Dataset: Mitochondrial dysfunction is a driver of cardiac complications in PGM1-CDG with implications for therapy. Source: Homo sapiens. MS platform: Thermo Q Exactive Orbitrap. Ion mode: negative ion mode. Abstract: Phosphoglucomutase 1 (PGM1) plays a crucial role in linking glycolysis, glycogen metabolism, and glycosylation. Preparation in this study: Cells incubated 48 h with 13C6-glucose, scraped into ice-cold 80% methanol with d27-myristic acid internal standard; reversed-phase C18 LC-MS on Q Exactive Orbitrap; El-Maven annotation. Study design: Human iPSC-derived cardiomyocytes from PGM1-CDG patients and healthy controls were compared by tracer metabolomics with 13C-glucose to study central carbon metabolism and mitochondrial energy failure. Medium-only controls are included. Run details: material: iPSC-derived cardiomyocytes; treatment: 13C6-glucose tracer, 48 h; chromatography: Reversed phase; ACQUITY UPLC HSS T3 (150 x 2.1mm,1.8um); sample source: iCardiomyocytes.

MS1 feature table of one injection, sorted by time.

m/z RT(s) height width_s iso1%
172.958 487 1.1e6 63 -
280.168 487 7.7e5 60 -
218.981 487 7.4e5 57 -
219.979 487 6.8e5 51 -
159.894 487 6.1e5 60 -
156.895 487 5.7e5 62 -
240.968 487 5.5e5 87 -
317.976 487 7.6e6 74 8
158.119 487 6.8e6 38 9
316.978 487 5.2e6 80 -
208.950 487 5.2e6 39 -
178.973 487 3.3e6 58 -
213.908 487 2.7e6 74 -
318.974 487 1.9e6 77 -
114.934 487 1.8e6 93 -
145.062 487 1.5e6 72 -
169.012 487 1.0e6 35 -
290.953 487 9.8e5 75 -
295.911 487 8.7e5 64 -
240.871 487 8.3e5 50 -
305.023 487 7.4e5 50 -
240.122 487 7.2e5 47 -
175.962 487 6.7e5 86 -
260.975 487 6.0e5 51 -
186.885 487 5.9e5 78 -
130.087 487 5.3e5 65 -
174.947 487 5.3e5 78 -
294.913 487 4.9e5 73 -
140.012 488 3.3e6 81 -
223.020 488 3.2e6 62 -
162.894 488 9.7e5 71 -
160.893 488 7.3e5 69 -
85.030 488 6.0e5 192 -
334.080 488 4.9e5 51 -
103.040 489 8.4e6 49 5
119.035 489 5.8e6 42 -
218.140 489 2.3e6 83 -
75.009 489 1.9e6 147 -
142.020 489 1.7e6 68 -
156.991 489 1.3e6 69 -
171.030 489 5.2e5 48 -
291.988 489 5.2e5 60 -
87.009 489 3.5e6 40 -
156.001 489 5.8e5 69 -
234.135 489 4.9e5 83 -
185.043 490 2.4e6 41 -
399.979 490 1.2e6 69 -
155.002 491 1.1e7 5 -
201.026 491 2.1e6 73 13
222.015 491 7.1e5 67 -
237.971 491 6.2e5 92 -
401.130 491 5.4e5 66 -
217.003 491 5.0e6 81 -
299.006 491 7.9e5 66 -
267.072 491 6.7e5 32 -
237.871 492 5.5e5 53 -
99.926 493 1.6e6 112 -
187.885 493 1.0e6 2 -
96.970 495 1.3e7 10 -
115.921 495 1.0e7 38 -
100.934 495 1.9e6 93 -
132.924 495 1.5e6 86 -
118.927 495 1.0e6 86 -
130.944 497 4.0e6 89 -
113.926 497 5.2e5 78 -
292.934 498 6.9e5 15 -
293.932 499 2.3e6 16 6
160.999 500 6.0e5 12 -
211.929 500 7.3e6 24 4
116.973 500 3.0e6 24 -
298.142 500 2.4e6 41 -
118.970 500 1.0e6 23 -
134.895 501 9.3e6 6 -
165.837 501 6.2e6 5 -
163.840 501 6.1e6 5 -
184.906 501 8.0e5 19 -
96.970 502 1.1e7 2 -
130.957 503 2.2e6 26 -
196.092 503 5.4e5 38 -
134.895 503 1.4e7 5 -
96.970 503 1.2e7 3 -
92.928 503 2.4e6 28 -
191.879 503 5.9e5 23 -
234.085 504 9.0e5 30 -
132.954 504 7.8e5 26 -
192.959 504 5.0e5 23 -
165.837 505 8.1e6 8 -
187.885 505 5.4e6 27 2
212.927 505 1.5e6 33 -
194.095 505 1.5e6 39 -
128.872 505 1.4e6 24 -
130.869 505 8.3e5 23 -
160.861 505 4.8e5 20 -
136.892 506 5.8e6 2 -
94.925 507 1.9e6 28 -
96.970 509 1.4e7 5 -
141.017 509 1.4e7 15 -
232.088 509 1.3e6 30 11
163.840 509 8.1e6 8 -
186.887 509 2.1e6 28 -
218.090 509 1.2e6 27 -
188.882 509 5.8e5 28 -
190.879 509 5.5e5 27 -
136.892 511 9.2e6 5 -
167.834 511 2.7e6 29 -
129.871 511 2.5e6 26 -
272.155 511 2.0e6 28 13
129.869 511 1.5e6 26 -
131.866 511 1.0e6 26 11
168.832 511 7.4e5 25 -
115.921 511 8.9e6 10 -
165.837 511 8.8e6 17 -
163.840 511 8.6e6 11 -
210.931 511 6.3e6 33 -
162.843 511 5.6e6 25 -
164.839 511 4.9e6 22 -
127.874 511 3.8e6 27 -
166.835 511 1.9e6 26 -
166.837 511 1.3e6 26 -
139.043 511 1.2e6 21 -
188.884 511 1.2e6 28 -
212.928 511 1.0e6 21 -
214.924 511 9.9e5 33 -
300.139 511 7.5e5 40 -
330.132 511 6.6e5 53 -
96.970 512 1.7e7 3 -
180.860 512 5.0e5 27 -
70.946 512 7.2e6 10 -
116.929 513 1.6e7 6 -
72.943 513 7.1e6 10 -
119.035 514 6.0e6 6 -
70.946 515 8.5e6 3 -
135.030 515 9.4e5 25 14
72.943 516 8.6e6 3 -
164.838 518 1.2e6 24 -
132.946 519 7.7e6 8 -
216.093 519 1.8e6 27 9
72.943 520 1.0e7 5 -
115.921 520 7.9e6 13 -
195.811 520 5.8e6 8 -
132.946 521 9.5e6 3 -
163.840 523 7.4e6 5 -
245.043 523 3.8e6 5 7
251.063 523 2.1e6 5 -
248.053 523 1.4e6 5 -
78.959 523 4.2e6 12 -
214.113 524 5.9e5 34 -
204.088 525 9.4e5 6 9
105.019 525 5.9e5 21 -
132.946 525 1.4e7 3 -
72.943 525 1.3e7 14 -
194.946 525 8.6e6 5 -
135.895 525 8.2e6 13 -
195.811 525 7.1e6 5 -
189.864 525 1.3e6 42 -
227.838 525 1.3e6 23 -
207.098 525 5.4e5 6 -
225.840 526 2.0e6 22 -
197.808 527 1.2e7 10 -
155.866 527 1.2e6 26 -
174.947 527 6.1e5 14 -
78.959 527 1.5e7 5 -
399.948 527 1.6e6 25 20
176.936 528 1.6e7 3 -
199.805 528 5.7e6 11 -
132.900 528 4.5e6 14 -
196.895 529 1.1e7 4 -
196.895 531 1.1e7 3 -
390.900 531 6.7e6 7 -
119.035 531 5.0e6 9 -
488.877 531 3.0e6 7 -
586.855 531 1.5e6 6 -
158.925 531 1.2e6 9 -
191.020 531 1.6e6 14 9
197.895 531 1.3e6 6 -
294.927 531 5.4e5 8 -
447.818 531 5.4e5 11 -
148.052 532 8.0e5 3 -
684.831 532 5.7e5 6 -
706.812 532 5.1e5 9 -
135.895 533 1.1e7 7 6
193.035 533 5.1e5 17 -
153.869 533 2.1e6 26 -
195.051 533 1.1e6 27 -
138.890 533 9.5e5 17 -
608.836 533 8.8e5 9 -
326.064 533 5.0e5 4 -
70.946 534 1.6e7 13 -
197.808 534 1.3e7 6 -
195.811 534 9.5e6 5 -
173.057 534 2.5e6 4 6
149.056 534 1.5e6 5 -
98.967 534 9.1e5 34 -
140.918 534 8.3e5 6 -
160.842 534 7.7e5 20 -
162.839 534 7.2e5 20 -
176.894 534 5.5e5 5 -
150.890 534 5.2e5 20 -
118.900 534 4.9e5 18 -
134.943 534 1.7e7 3 -
